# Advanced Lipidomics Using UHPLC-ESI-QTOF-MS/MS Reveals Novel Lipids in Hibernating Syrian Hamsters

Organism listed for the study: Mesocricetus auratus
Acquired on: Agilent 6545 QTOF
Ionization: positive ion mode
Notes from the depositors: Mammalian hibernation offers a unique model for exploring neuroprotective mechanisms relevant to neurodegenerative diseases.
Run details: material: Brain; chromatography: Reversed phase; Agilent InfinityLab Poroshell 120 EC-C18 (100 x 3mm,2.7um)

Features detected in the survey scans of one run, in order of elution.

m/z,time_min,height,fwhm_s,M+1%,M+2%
684.238,4.68,5.8e2,3,-,-
786.528,4.70,1.6e3,21,47,-
797.548,4.70,4.3e2,12,-,-
810.526,4.70,4.9e2,5,-,-
846.598,4.70,4.9e2,5,-,-
441.297,4.70,4.3e2,5,-,-
798.528,4.71,6.5e2,16,-,-
601.518,4.71,5.9e2,8,-,-
848.612,4.71,5.0e2,12,-,-
140.126,4.71,4.8e2,8,-,-
975.666,4.71,8.8e2,3,73,-
684.561,4.71,6.6e2,9,-,-
545.382,4.71,6.0e2,4,-,-
812.540,4.71,5.6e2,18,-,-
506.389,4.71,5.1e2,22,-,-
523.399,4.72,1.2e3,4,32,-
934.639,4.72,7.2e2,3,60,-
704.493,4.73,6.3e2,5,-,-
783.572,4.74,8.3e2,22,-,-
826.523,4.74,6.1e2,16,-,-
757.556,4.74,5.4e2,7,-,-
420.319,4.74,4.8e2,35,-,-
573.465,4.74,4.7e2,4,-,-
704.509,4.74,5.0e2,6,-,-
821.607,4.75,5.2e2,11,-,-
370.432,4.75,4.8e2,35,-,-
732.513,4.75,4.6e2,11,-,-
443.348,4.75,1.0e3,6,-,-
591.473,4.75,8.5e2,4,36,-
756.553,4.75,7.5e2,6,-,-
419.351,4.75,6.8e2,4,-,-
796.541,4.75,6.8e2,7,-,-
415.319,4.75,5.6e2,3,-,-
778.572,4.76,8.9e2,5,-,-
105.029,4.76,5.9e2,39,-,-
425.367,4.76,4.7e2,25,-,-
747.500,4.76,4.6e2,4,-,-
743.483,4.76,4.3e2,9,-,-
541.449,4.76,4.3e2,20,-,-
441.334,4.78,1.8e3,4,-,-
442.337,4.78,1.2e3,6,-,-
640.535,4.78,8.3e2,6,-,-
802.523,4.78,7.7e2,15,-,-
241.004,4.78,6.4e2,19,-,-
477.403,4.78,6.1e2,5,-,-
787.554,4.78,5.0e2,2,-,-
924.014,4.78,4.4e2,26,-,-
738.528,4.78,4.8e2,11,-,-
727.486,4.79,5.0e2,7,-,-
385.346,4.80,1.3e3,9,-,-
704.520,4.80,9.7e2,4,57,-
613.163,4.81,1.1e3,6,-,-
497.425,4.81,5.0e2,51,-,-
689.498,4.81,4.7e2,9,-,-
367.336,4.81,1.8e3,7,40,-
796.514,4.81,5.9e2,12,-,-
730.504,4.81,4.9e2,17,-,-
575.503,4.82,1.4e3,5,34,-
419.315,4.82,1.3e3,40,-,-
874.579,4.82,5.8e2,10,-,-
478.371,4.82,4.8e2,20,-,-
787.545,4.82,4.4e2,6,-,-
805.570,4.83,8.9e2,10,-,-
614.161,4.83,7.6e2,7,-,-
612.163,4.84,1.5e3,7,-,-
723.550,4.84,5.3e2,15,-,-
391.350,4.85,5.5e2,40,-,-
213.008,4.85,4.4e2,11,-,-
384.338,4.86,8.9e2,4,-,-
596.509,4.86,8.4e2,5,-,-
731.507,4.86,5.8e2,29,-,-
377.328,4.86,4.6e2,28,-,-
789.574,4.86,1.8e3,7,-,-
730.538,4.86,6.2e2,6,-,-
685.569,4.86,5.1e2,18,-,-
728.583,4.86,4.7e2,10,-,-
327.202,4.86,4.3e2,4,-,-
477.368,4.88,1.1e3,45,-,-
850.524,4.88,4.7e2,20,-,-
784.574,4.88,4.4e2,26,-,-
703.491,4.89,1.2e3,7,42,25
836.539,4.89,4.5e2,24,-,-
834.529,4.89,4.4e2,18,-,-
401.342,4.89,1.4e3,11,-,-
555.402,4.89,1.3e3,5,40,-
415.320,4.89,1.0e3,4,-,-
399.318,4.89,5.1e2,12,-,-
718.532,4.89,4.5e2,5,-,-
832.533,4.90,5.6e2,8,-,-
769.591,4.90,4.8e2,30,-,-
778.502,4.90,4.5e2,10,-,-
781.558,4.90,1.0e3,18,49,-
838.558,4.92,7.9e2,5,52,-
488.394,4.92,6.0e2,25,-,-
151.096,4.92,4.4e2,16,-,-
552.483,4.93,1.2e3,5,-,-
399.347,4.93,5.4e2,17,-,-
110.096,4.94,1.1e3,19,-,-
729.503,4.94,6.2e2,9,-,-
167.154,4.94,4.8e2,45,-,-
